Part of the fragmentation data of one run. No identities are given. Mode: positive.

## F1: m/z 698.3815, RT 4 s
<mz>157.061 227.139 319.120 342.148 377.188 439.150 440.154 457.161 509.227 527.239</mz>
<i>999 340 110 91 114 309 99 281 218 364</i>

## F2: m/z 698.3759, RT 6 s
<mz>157.060 227.139 342.149 369.071 377.189 439.149 457.161 509.229 527.236 528.241</mz>
<i>999 309 92 87 111 315 294 252 435 113</i>

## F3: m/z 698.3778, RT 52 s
<mz>157.061 227.139 319.115 369.073 377.191 439.148 457.162 509.226 527.238 528.243</mz>
<i>999 352 110 131 113 196 335 126 471 118</i>

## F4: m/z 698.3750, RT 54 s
<mz>157.060 194.047 227.138 228.143 377.190 439.151 457.160 509.228 527.239 528.242</mz>
<i>999 107 428 98 104 296 319 203 364 139</i>

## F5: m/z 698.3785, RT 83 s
<mz>157.061 158.063 194.042 227.139 377.186 439.151 457.165 509.231 527.241 528.244</mz>
<i>999 112 104 344 174 315 261 228 409 99</i>

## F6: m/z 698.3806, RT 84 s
<mz>157.060 194.042 227.139 369.069 377.187 439.150 457.157 509.228 527.239 528.242</mz>
<i>999 109 466 81 141 383 308 268 503 113</i>

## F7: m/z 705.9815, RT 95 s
<mz>157.060 227.140 437.112 525.208 602.024 644.011 645.007 685.977 705.984</mz>
<i>231 183 53 53 174 999 90 55 352</i>

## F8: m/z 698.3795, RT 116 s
<mz>157.061 194.044 227.139 369.067 377.188 439.148 457.159 509.231 527.238 528.239</mz>
<i>999 106 404 105 130 306 262 197 417 131</i>

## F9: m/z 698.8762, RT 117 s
<mz>157.061 158.066 227.138 377.189 439.152 457.162 509.224 527.240 528.239 644.010</mz>
<i>999 94 446 138 306 321 170 621 137 104</i>

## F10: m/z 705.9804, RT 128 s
<mz>157.060 227.137 367.034 437.115 525.204 602.020 644.012 645.011 685.977 705.982</mz>
<i>218 126 68 76 98 226 999 94 62 543</i>

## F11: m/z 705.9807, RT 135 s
<mz>157.060 227.139 437.115 525.201 582.012 602.020 644.010 645.009 685.970 705.982</mz>
<i>200 131 65 113 57 230 999 140 59 363</i>

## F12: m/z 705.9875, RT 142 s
<mz>157.060 227.140 437.104 455.127 525.208 602.021 603.024 644.010 645.021 705.983</mz>
<i>289 97 97 66 116 188 57 999 129 415</i>

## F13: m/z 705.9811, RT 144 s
<mz>157.057 227.142 245.149 507.192 602.023 644.011 645.010 685.980 705.981</mz>
<i>163 47 39 39 156 999 96 54 348</i>

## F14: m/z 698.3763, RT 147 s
<mz>157.060 227.139 369.073 377.190 439.151 457.161 509.229 510.232 527.238 528.243</mz>
<i>999 374 119 158 244 311 195 85 397 86</i>

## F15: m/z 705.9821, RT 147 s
<mz>157.061 227.139 367.042 437.117 582.019 602.024 622.034 644.009 645.017 705.981</mz>
<i>256 125 75 60 64 174 81 999 144 298</i>

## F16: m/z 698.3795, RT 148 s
<mz>157.060 158.063 227.139 369.070 377.189 439.150 457.161 509.230 527.238 528.240</mz>
<i>999 98 365 108 151 293 296 255 413 121</i>

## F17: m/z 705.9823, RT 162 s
<mz>157.060 227.136 437.112 525.201 582.025 602.020 622.033 644.010 645.014 705.985</mz>
<i>177 59 75 53 63 171 76 999 103 321</i>

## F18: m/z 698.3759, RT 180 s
<mz>157.061 158.064 227.139 342.154 369.070 439.148 457.159 509.231 527.236 528.232</mz>
<i>999 130 369 124 103 324 227 221 387 143</i>

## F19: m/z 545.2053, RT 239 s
<mz>86.096 120.081 129.104 226.024 267.121 268.125 269.132 301.073 302.075 303.071</mz>
<i>21 21 22 33 986 120 48 999 163 69</i>

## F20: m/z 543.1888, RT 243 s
<mz>86.097 120.084 199.073 265.106 267.119 301.074 302.078 303.069 319.076 414.146</mz>
<i>60 43 42 310 146 999 162 82 43 40</i>

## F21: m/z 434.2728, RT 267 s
<mz>154.068 211.147 434.271</mz>
<i>142 31 999</i>

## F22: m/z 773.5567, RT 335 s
<mz>161.132 193.122 255.210 311.238 329.248 330.249 347.260 355.263 356.265 373.272</mz>
<i>86 93 210 102 999 215 110 224 66 181</i>

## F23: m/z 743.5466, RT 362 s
<mz>161.133 221.153 297.222 315.232 316.235 333.242 334.247 351.253 357.279 358.282</mz>
<i>67 67 120 613 154 658 139 108 999 302</i>

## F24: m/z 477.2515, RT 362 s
<mz>395.226 413.236 414.239 431.247 432.251 449.258 450.261 451.262 467.264</mz>
<i>23 84 33 337 82 999 290 51 43</i>

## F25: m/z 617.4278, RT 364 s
<mz>202.083 315.168 316.171 327.168 393.970 455.987 475.995 477.990 540.006 558.018</mz>
<i>648 999 170 343 137 128 171 298 727 277</i>

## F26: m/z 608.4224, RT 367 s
<mz>135.115 161.133 357.278 358.285 413.237 431.243 449.257 450.262 465.255 467.274</mz>
<i>113 195 999 145 142 223 350 161 129 111</i>

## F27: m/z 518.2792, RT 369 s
<mz>413.236 414.244 431.247 432.247 447.241 449.258 450.261 467.269 468.274 495.263</mz>
<i>264 114 816 171 188 999 357 543 215 185</i>

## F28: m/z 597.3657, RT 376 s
<mz>140.067 162.054 180.101 181.104 303.170 305.185 431.247 529.282 565.307 575.294</mz>
<i>47 61 999 132 44 101 43 41 61 55</i>

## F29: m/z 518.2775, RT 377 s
<mz>413.237 414.238 431.246 432.251 449.259 450.262 465.254 467.271 468.269 495.260</mz>
<i>420 115 869 238 999 400 101 741 278 188</i>

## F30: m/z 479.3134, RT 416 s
<mz>184.072 479.313</mz>
<i>111 999</i>

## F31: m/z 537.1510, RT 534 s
<mz>223.066 225.044 282.279 283.281 285.008 299.065 355.070 497.276 507.263 535.272</mz>
<i>89 135 98 68 147 117 203 154 89 999</i>

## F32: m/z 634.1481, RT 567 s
<mz>224.062 225.063 287.007 299.063 300.064 301.060 356.070 357.069 358.067 634.153</mz>
<i>359 322 313 300 324 294 334 561 629 999</i>

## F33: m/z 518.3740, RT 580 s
<mz>190.901 305.131 306.129 361.192 362.198 417.255 418.261 473.318 474.320 515.354</mz>
<i>29 185 48 999 307 596 200 281 117 58</i>

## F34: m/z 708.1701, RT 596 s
<mz>223.063 299.061 300.062 355.065 357.071 358.070 361.027 706.153 706.486 708.169</mz>
<i>248 282 221 283 398 253 286 802 786 999</i>

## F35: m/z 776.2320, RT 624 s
<mz>223.062 285.008 297.082 299.061 355.070 356.069 357.066 359.028 371.101 429.090</mz>
<i>412 229 140 508 999 365 197 425 351 225</i>

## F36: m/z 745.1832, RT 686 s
<mz>380.252 389.252 409.264 438.286 467.310 496.332 505.335 679.471 737.512 745.177</mz>
<i>87 111 114 99 100 82 133 82 140 999</i>

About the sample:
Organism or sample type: Rattus norvegicus
Mass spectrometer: impact
This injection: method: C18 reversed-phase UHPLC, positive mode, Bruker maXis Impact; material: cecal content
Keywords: GNPS, Metabolomics
